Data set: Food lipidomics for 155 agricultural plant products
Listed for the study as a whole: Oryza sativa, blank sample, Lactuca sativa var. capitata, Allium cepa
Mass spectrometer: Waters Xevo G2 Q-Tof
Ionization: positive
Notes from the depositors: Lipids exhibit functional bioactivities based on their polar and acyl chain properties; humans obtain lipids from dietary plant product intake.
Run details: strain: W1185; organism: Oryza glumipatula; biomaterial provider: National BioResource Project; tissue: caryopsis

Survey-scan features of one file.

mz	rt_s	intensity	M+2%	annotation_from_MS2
634.483	323	2.7e3	-
601.519	325	8.8e3	-
195.067	326	2.4e3	-
844.685	328	3.3e4	15	C48H93NO10 [M+H]+
593.454	328	4.2e3	-
867.668	328	4.8e3	-
586.540	331	2.0e4	7	DG 32:0, C35H68O5 [M+NH4]+
591.495	331	6.0e3	-
788.636	331	2.1e3	-
228.196	331	2.0e3	-
1186.017	334	2.8e3	-
551.502	335	8.2e3	6
633.486	335	7.9e3	15
656.616	335	5.8e3	-
626.571	335	4.4e3	-
612.555	336	2.2e5	10	DG 34:1, C37H70O5 [M+NH4]+
617.511	336	1.7e4	8
595.529	336	7.5e3	6
654.588	336	3.2e3	-
682.602	336	2.0e3	-
826.674	338	7.8e3	-
846.696	338	2.8e3	-
668.612	338	2.0e3	-
638.571	341	3.3e5	11	DG 36:2, C39H72O5 [M+NH4]+
577.518	341	1.5e4	10
653.586	341	6.1e3	-
339.290	341	5.4e3	-
666.603	341	3.9e3	-
659.500	342	8.6e3	-
679.597	342	7.8e3	-
621.544	342	6.7e3	-
643.526	343	1.8e4	12
708.607	343	2.2e3	-
603.534	346	9.8e3	10
764.640	346	3.7e3	-
664.587	349	7.5e3	-
593.599	350	1.3e4	11
670.633	350	5.7e3	14
790.655	351	3.6e3	-
392.286	353	2.7e3	-
859.653	353	2.0e3	-
251.188	353	2.1e3	-
682.635	354	1.1e4	-
704.617	354	3.3e3	-
419.315	356	4.0e3	-
804.672	357	3.0e3	-
427.374	357	2.4e3	-
872.718	357	5.7e3	-
894.698	357	2.6e3	28
169.087	359	2.5e3	-
149.932	360	1.9e3	-
614.572	360	5.0e3	-
847.642	360	3.0e3	-
842.686	361	6.5e3	17
848.640	361	1.9e3	-
854.688	362	3.7e3	33
654.567	363	2.8e3	-
740.639	363	2.1e3	-
419.310	363	4.8e3	-
227.130	363	2.1e3	-
684.649	365	3.5e4	12	C42H86NO5+
831.697	365	2.3e3	-
517.295	366	1.8e4	102
685.649	366	1.8e4	-
831.688	366	3.4e3	-
707.631	366	2.8e3	-
640.586	367	2.4e4	12	DG 36:1, C39H74O5 [M+NH4]+
645.543	367	3.5e3	-
766.658	368	4.4e3	21
793.676	370	2.5e3	-
904.750	371	2.0e3	-
856.702	371	1.6e4	19	C53H94NO7+
861.656	371	5.3e3	21
792.670	372	4.8e3	-
188.960	372	1.9e3	-
839.619	374	2.1e3	-
818.685	375	2.6e4	16	C50H92NO7+
823.643	375	8.4e3	15
667.596	375	2.4e3	-
667.628	375	2.0e3	-
666.602	375	1.1e4	-
392.284	375	3.1e3	-
830.685	377	1.4e4	-	C51H92NO7+
835.641	377	4.0e3	-
668.654	380	3.6e4	14	C42H85NO4 [M+H]+
690.637	380	5.0e3	-
844.701	380	1.9e3	-
871.574	381	8.7e3	20
698.663	381	8.4e3	15
699.666	382	5.4e3	-
820.702	383	2.4e3	-
832.701	384	6.9e4	19	Sitoindoside I, C51H90O7 [M+NH4]+
710.668	384	2.7e3	-
910.747	384	2.2e3	-
904.754	384	2.1e3	-
397.383	384	2.0e3	-
837.657	385	1.3e4	-	C51H90O7 [M+Na]+
853.631	386	3.0e3	-
978.772	387	3.1e3	-
392.287	389	2.5e3	-
279.161	390	2.5e3	-
859.720	390	6.2e3	-
888.765	390	2.5e3	25
149.932	390	2.1e3	-
858.716	391	8.9e3	-
863.673	391	4.2e3	-
912.766	391	2.0e3	-
860.709	393	1.9e3	-
834.717	393	5.5e3	19
149.024	393	2.7e3	-
228.197	393	2.4e3	-
839.672	393	2.7e3	24
929.764	393	2.2e3	-
928.760	395	2.9e3	-
682.670	396	3.4e3	-
734.662	396	2.3e3	-
712.681	396	8.4e3	12
668.621	396	6.3e3	11
279.159	396	2.7e3	-
668.615	397	6.6e3	-
1024.801	398	5.0e3	-
886.750	399	3.2e3	-
912.765	399	1.3e4	-	C57H102NO7+
917.710	400	2.2e3	-
654.618	402	2.7e3	-
846.718	403	2.5e3	-
628.603	404	3.3e3	11
427.379	405	2.0e3	-
419.315	405	4.4e3	-
864.765	405	2.9e3	-
695.638	406	2.3e3	-
905.764	407	3.8e3	-
694.634	407	3.8e3	-
858.716	407	2.0e3	-
930.767	407	2.2e3	-
914.781	408	7.9e3	-
279.162	409	2.2e3	-
904.761	409	5.6e3	-
696.686	411	1.4e4	11
718.665	411	2.5e3	-
865.688	413	2.6e3	-
860.732	413	5.5e3	25
930.779	413	4.8e3	-
910.744	414	5.8e3	-
888.763	414	2.3e4	-
890.775	414	1.3e4	-
893.716	414	2.8e3	-
929.781	415	2.2e3	-
912.749	416	2.0e3	-
914.778	417	1.2e4	-
916.792	418	8.6e3	-
279.160	421	2.6e3	-
887.750	422	2.5e3	-
881.761	422	2.1e3	-
392.287	423	3.2e3	-
427.377	423	2.1e3	-
913.767	423	2.3e3	-
906.777	425	6.1e3	-
228.200	426	2.1e3	-
1034.821	426	3.4e3	-
864.763	427	8.1e3	-
916.793	427	1.1e4	-	C57H106NO7+
933.792	427	3.1e3	-
866.778	428	3.1e3	-
886.747	429	9.3e3	-
812.655	429	6.8e3	19
932.795	429	4.3e3	-
392.286	429	2.6e3	-
890.778	431	1.4e4	-
953.786	431	2.0e3	-
912.762	432	2.3e4	-	C55H103NNaO7+
895.725	432	2.0e3	-
892.792	433	9.1e3	15
862.747	436	5.8e3	-
863.747	436	3.3e3	-
920.816	436	2.0e3	-
712.657	437	3.5e3	20
228.197	437	2.4e3	-
722.662	438	5.8e3	17
944.823	439	1.9e3	-
1010.817	439	5.6e3	24
908.790	440	4.8e3	-
854.687	440	2.3e3	-
901.519	441	2.1e3	89
812.652	441	3.4e4	20
892.793	442	1.1e4	20
934.803	443	5.4e3	-
918.808	446	1.1e4	-	C57H108NO7+
862.742	446	3.0e3	-
893.709	446	2.9e3	-
888.762	447	3.9e4	22	C55H102NO7+
929.790	447	4.0e3	-
909.687	447	2.1e3	-
914.778	450	2.7e4	-	C57H104NO7+
919.828	450	3.3e3	-
955.807	450	3.3e3	-
919.719	451	2.0e3	-
840.708	452	2.0e3	-
392.287	454	2.7e3	-
980.278	454	1.9e3	-
